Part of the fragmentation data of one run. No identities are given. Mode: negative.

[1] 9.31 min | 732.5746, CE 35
strong (>30%): 627.5179 687.4333 687.5751
medium (5-30%): 112.9849 139.0058 192.9801 222.0101 363.9265 451.2715 468.4496

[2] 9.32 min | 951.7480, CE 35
strong (>30%): 98.0599 136.9397 248.8692 391.3342 400.0049

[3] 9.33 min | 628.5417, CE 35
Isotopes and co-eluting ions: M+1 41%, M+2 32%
strong (>30%): 85.8659 107.1004 174.9550 264.1634 288.9357 445.3707 474.3951 574.3819 628.5410

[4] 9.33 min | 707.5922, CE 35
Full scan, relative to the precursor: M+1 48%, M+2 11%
strong (>30%): 112.9857 669.6262
medium (5-30%): 188.0453 246.8902 267.0735 508.5164

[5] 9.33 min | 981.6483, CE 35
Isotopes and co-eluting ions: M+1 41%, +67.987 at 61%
strong (>30%): 112.9849 234.8297 255.8189 500.6913 695.8093 785.6522 935.6671
medium (5-30%): 118.9158 146.9552 257.2323

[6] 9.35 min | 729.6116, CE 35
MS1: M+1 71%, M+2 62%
strong (>30%): 82.0557 107.0738 124.8917 313.6667 467.1223 482.0856 581.4978 644.6011 683.6351 715.8874

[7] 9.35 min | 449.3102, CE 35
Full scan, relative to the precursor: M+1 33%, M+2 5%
strong (>30%): 83.9141 88.8740 107.0293 118.9365 139.0511 174.7946 178.9481 267.1057 357.3462

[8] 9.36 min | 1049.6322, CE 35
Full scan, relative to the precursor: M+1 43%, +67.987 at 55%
strong (>30%): 112.9848 172.9078 254.7776 254.7936 273.8113 305.2879 346.3132 389.1079 503.7177 963.0543

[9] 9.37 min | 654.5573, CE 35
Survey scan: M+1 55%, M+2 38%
strong (>30%): 101.0912 654.5581
medium (5-30%): 164.8902 185.0911 209.1956 229.8807 618.9632

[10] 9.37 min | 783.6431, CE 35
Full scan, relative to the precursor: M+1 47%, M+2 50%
strong (>30%): 698.6279
medium (5-30%): 109.1244 118.0504 124.8935 251.8938 287.8385 374.2906 382.2796 593.9737 655.8179

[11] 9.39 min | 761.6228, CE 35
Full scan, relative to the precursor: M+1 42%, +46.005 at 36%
strong (>30%): 108.0611 109.9368 112.9848 215.8104 266.9856 288.1390 449.0101 477.9310 625.5005 698.6270

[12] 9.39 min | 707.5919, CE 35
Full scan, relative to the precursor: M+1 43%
strong (>30%): 103.1195 107.1023 168.1431 206.8053 292.2026

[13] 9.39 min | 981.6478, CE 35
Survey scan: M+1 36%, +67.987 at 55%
strong (>30%): 112.9849 157.1204 177.0448 240.0697 408.2888 457.8438 658.3972 935.6743

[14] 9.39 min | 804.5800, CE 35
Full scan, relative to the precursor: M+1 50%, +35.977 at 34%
strong (>30%): 100.9329 104.9531 115.9200 158.9745 236.2959 254.9733 525.8110
medium (5-30%): 225.7706 287.2488 355.2078

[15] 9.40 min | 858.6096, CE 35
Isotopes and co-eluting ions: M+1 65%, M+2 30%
strong (>30%): 100.9329 115.9199 158.9745 794.5573
medium (5-30%): 379.2481 568.2463 659.4491 776.5481 798.6559 812.6605

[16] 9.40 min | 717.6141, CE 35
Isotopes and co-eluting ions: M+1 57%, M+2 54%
strong (>30%): 173.4034
medium (5-30%): 87.3631 89.5107 117.3866 152.4978 173.4130 455.9655 581.0228 627.5234

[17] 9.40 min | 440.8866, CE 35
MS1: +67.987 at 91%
strong (>30%): 174.9551 304.9124
medium (5-30%): 146.9604
weak (<5%): 125.1268 142.0454 218.8616

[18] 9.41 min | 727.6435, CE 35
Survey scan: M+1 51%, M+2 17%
strong (>30%): 86.9476 105.8916 112.9855 251.7887 322.3398 475.4165 595.3851 672.9539 681.0795 681.6221

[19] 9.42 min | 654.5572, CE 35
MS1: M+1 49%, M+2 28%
strong (>30%): 110.0292 125.9973 135.0479 142.1631 218.0383 226.7507 296.7317 328.9338 440.9277

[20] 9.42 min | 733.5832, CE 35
strong (>30%): 555.3334 627.5174 687.5742
medium (5-30%): 124.9343 164.1194 294.3466 392.7271 463.2859 648.9114 687.4332

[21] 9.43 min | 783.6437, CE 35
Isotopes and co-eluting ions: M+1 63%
strong (>30%): 374.2889 698.6270
medium (5-30%): 107.0737 116.0909 167.0400 523.2756 624.4542 647.3354

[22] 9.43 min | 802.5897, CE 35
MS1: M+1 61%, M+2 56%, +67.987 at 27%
strong (>30%): 102.9561 194.9648 240.0945 262.7667 280.1422 394.9818 407.2275 438.2810 633.1821
medium (5-30%): 361.6603

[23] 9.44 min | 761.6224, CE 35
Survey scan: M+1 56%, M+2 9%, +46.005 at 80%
strong (>30%): 107.0249 112.9850 132.1392 139.8950 142.9593 289.7359 343.3988 346.9294 554.3158 725.6476

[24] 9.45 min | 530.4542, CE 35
strong (>30%): 530.4543
weak (<5%): 84.0085 106.9984 172.1841 216.9477 259.1583 381.0369 446.4051

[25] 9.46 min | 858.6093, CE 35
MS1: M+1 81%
strong (>30%): 100.9330 158.9745 794.5570
medium (5-30%): 115.9200 265.7349 402.0370 720.9952 776.5455 798.6498 822.1450

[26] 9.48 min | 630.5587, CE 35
strong (>30%): 103.9239 173.2069 219.1540 333.8492 343.7742 421.4215 483.5450 542.3978 584.3604

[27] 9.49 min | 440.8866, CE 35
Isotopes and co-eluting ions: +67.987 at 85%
strong (>30%): 174.9551 304.9124
medium (5-30%): 122.0136 146.9604
weak (<5%): 153.1227 425.8163

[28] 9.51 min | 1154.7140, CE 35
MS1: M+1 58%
strong (>30%): 124.9137 187.2099 246.1582 285.0252 469.8559 638.5872 748.6274 809.1685 972.7256 1151.8298

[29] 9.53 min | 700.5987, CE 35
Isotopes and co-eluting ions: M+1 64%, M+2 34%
strong (>30%): 700.6024
medium (5-30%): 198.2188 201.1733 258.1234 486.5284 522.3487 618.8416 654.4415

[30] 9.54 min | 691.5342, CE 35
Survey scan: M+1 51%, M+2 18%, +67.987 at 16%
strong (>30%): 628.5204 646.5310
medium (5-30%): 646.6082
weak (<5%): 610.5103

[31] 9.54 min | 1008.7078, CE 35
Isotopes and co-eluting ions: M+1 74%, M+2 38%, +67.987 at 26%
strong (>30%): 124.9267 219.2126 375.3286 386.0841 489.3295 663.0347 944.0659 972.7296 996.1406 1008.7062

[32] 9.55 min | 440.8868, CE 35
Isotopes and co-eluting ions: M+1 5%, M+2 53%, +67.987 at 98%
strong (>30%): 146.9603 174.9551 304.9125
medium (5-30%): 202.9032
weak (<5%): 94.0346 109.0643 124.8496 128.1201 191.7803 264.0201

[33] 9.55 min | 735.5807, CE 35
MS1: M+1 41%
strong (>30%): 735.5801
medium (5-30%): 592.5433
weak (<5%): 116.0497 299.0793 353.2701 381.3020 599.4877 618.5212 629.5202 699.6307

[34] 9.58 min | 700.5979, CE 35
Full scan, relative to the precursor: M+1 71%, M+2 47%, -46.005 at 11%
strong (>30%): 138.9365 173.9325 208.9401 402.6783 654.4369 664.6178 700.6032
medium (5-30%): 83.0743 123.1155 585.7686

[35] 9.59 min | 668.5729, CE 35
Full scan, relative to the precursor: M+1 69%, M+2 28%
strong (>30%): 88.9151 90.0315 106.9112 204.2323 220.1183 397.0464 545.0245 624.5928 634.5766 645.4543

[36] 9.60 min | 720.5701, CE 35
strong (>30%): 112.9857 288.1977 674.5577
medium (5-30%): 181.7769 230.2869 306.2074 329.0467 550.3021 628.5233

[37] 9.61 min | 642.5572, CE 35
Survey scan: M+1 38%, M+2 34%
strong (>30%): 202.7985 205.9305 263.2898 274.3125 465.2716 597.3686 638.7133

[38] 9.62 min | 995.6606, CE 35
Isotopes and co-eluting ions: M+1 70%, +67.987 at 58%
strong (>30%): 112.9849 799.6663
medium (5-30%): 228.2606 305.2358 400.2091 503.6596 539.1443 564.3387 937.8519 950.8475

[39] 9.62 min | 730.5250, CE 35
strong (>30%): 462.2877 552.3382 558.4131 594.3856 684.4357 730.5308
medium (5-30%): 261.1320 375.2371 462.3173 481.4422

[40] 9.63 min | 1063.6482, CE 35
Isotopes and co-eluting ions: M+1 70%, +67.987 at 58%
strong (>30%): 112.9849
medium (5-30%): 115.8398 137.0323 161.1849 214.9809 220.0439 226.2440 329.0584 339.3033 343.3768

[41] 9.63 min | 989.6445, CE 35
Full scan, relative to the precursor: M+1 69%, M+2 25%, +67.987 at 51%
strong (>30%): 146.9602 174.9550 943.7827
medium (5-30%): 173.2113 335.9662 434.3622 592.0145

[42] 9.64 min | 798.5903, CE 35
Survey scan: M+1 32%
strong (>30%): 173.0349 248.2218 334.0483 457.5320 621.4062

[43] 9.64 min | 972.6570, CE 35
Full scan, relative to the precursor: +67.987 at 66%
strong (>30%): 795.5606
medium (5-30%): 216.1261 403.8617 440.7861 448.1837 501.4979 617.6818 777.5532 806.5922 909.6458

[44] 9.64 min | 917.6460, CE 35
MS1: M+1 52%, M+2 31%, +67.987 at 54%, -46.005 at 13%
strong (>30%): 102.9561 183.9004 261.2476 273.0321 290.1857 357.8687 796.1063 799.6664
medium (5-30%): 95.0557 105.0068

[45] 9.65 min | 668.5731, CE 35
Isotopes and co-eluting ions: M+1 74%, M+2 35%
strong (>30%): 80.9037 126.0169 130.1171 143.0826 146.0916 201.8298 358.4202 388.9172 517.8336 534.8205

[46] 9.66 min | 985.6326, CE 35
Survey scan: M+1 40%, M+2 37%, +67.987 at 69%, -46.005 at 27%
strong (>30%): 102.9562 125.0583 130.0190 353.3010 497.0977 606.2068 606.9914 800.6686

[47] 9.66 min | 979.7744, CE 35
strong (>30%): 729.4826 933.6664
medium (5-30%): 124.8847 150.0111 157.8370 157.8459 202.0587 245.8154 292.8797 660.9706

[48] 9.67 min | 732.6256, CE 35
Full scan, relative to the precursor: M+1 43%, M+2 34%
strong (>30%): 696.6481 732.6250
medium (5-30%): 365.3754 411.3812 462.2845 463.2869 554.3339 560.4102 596.3815 686.4307

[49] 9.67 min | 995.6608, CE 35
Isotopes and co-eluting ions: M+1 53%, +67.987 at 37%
strong (>30%): 112.9849 799.6664
medium (5-30%): 158.8509 174.1817 180.9718 443.3889 488.3425 534.4294 544.6656 850.4593

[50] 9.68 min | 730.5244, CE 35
strong (>30%): 462.2879 552.3384 558.4129 594.3857 684.4359
medium (5-30%): 257.1559 261.1321 375.2405 447.2792 543.3909

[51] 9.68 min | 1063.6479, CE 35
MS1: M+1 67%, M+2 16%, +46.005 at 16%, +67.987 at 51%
strong (>30%): 112.9850 141.9826 157.9324 482.9647 503.4658 837.5189 994.4523 1032.1434

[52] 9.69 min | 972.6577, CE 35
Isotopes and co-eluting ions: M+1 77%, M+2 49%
strong (>30%): 777.5483 795.5593 909.6454
medium (5-30%): 187.1045 393.9761 439.3936 498.9887 638.8275 771.3371 794.5590

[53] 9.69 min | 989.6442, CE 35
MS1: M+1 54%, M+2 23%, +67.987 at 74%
strong (>30%): 146.9603 174.9550 943.7849
medium (5-30%): 129.9121 146.8720 226.0663 234.8123 249.7735 328.9492 687.3452

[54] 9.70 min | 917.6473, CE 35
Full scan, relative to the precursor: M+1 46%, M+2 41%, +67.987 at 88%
strong (>30%): 138.1659 169.8811 255.9816 286.7451 303.7977 320.6942 449.2557 491.5397 799.6667 904.9789

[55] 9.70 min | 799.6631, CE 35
strong (>30%): 112.9422 112.9849 144.1778 243.1787 383.9509 497.2449 621.4048 639.3779 714.6471 753.4975

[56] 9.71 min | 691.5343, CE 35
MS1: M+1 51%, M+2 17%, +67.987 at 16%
strong (>30%): 628.5204 646.5311
medium (5-30%): 610.5119
weak (<5%): 646.6049 646.6159

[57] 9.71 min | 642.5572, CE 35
strong (>30%): 463.2728 464.2738 506.3212 596.3701
medium (5-30%): 78.9663 115.8950 174.9541 357.8838 473.2091 483.2209

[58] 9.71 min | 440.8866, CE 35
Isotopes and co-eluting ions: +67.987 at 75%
strong (>30%): 146.9603 174.9552 304.9125
medium (5-30%): 162.9257 242.3040
weak (<5%): 107.0997 222.0887

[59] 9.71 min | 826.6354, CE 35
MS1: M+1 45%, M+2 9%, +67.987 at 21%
strong (>30%): 112.9849 712.6444
medium (5-30%): 124.9063 153.9704 179.0561 193.1949 316.9502 381.7194 530.1408 568.5875

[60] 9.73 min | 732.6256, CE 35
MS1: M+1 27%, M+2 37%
strong (>30%): 464.2867 554.3347 596.3845 686.4321 696.6477 732.6247
medium (5-30%): 374.0479 462.2835 463.2885 565.8506

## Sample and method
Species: Homo sapiens
Acquired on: Obitrap ID-X Tribrid
Clinical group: deceased body donor
Material: tibial bone
Time: 834 days post-mortem
Decomposition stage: Skeletonised
Method: HILIC, negative ESI, metabolomics
Title: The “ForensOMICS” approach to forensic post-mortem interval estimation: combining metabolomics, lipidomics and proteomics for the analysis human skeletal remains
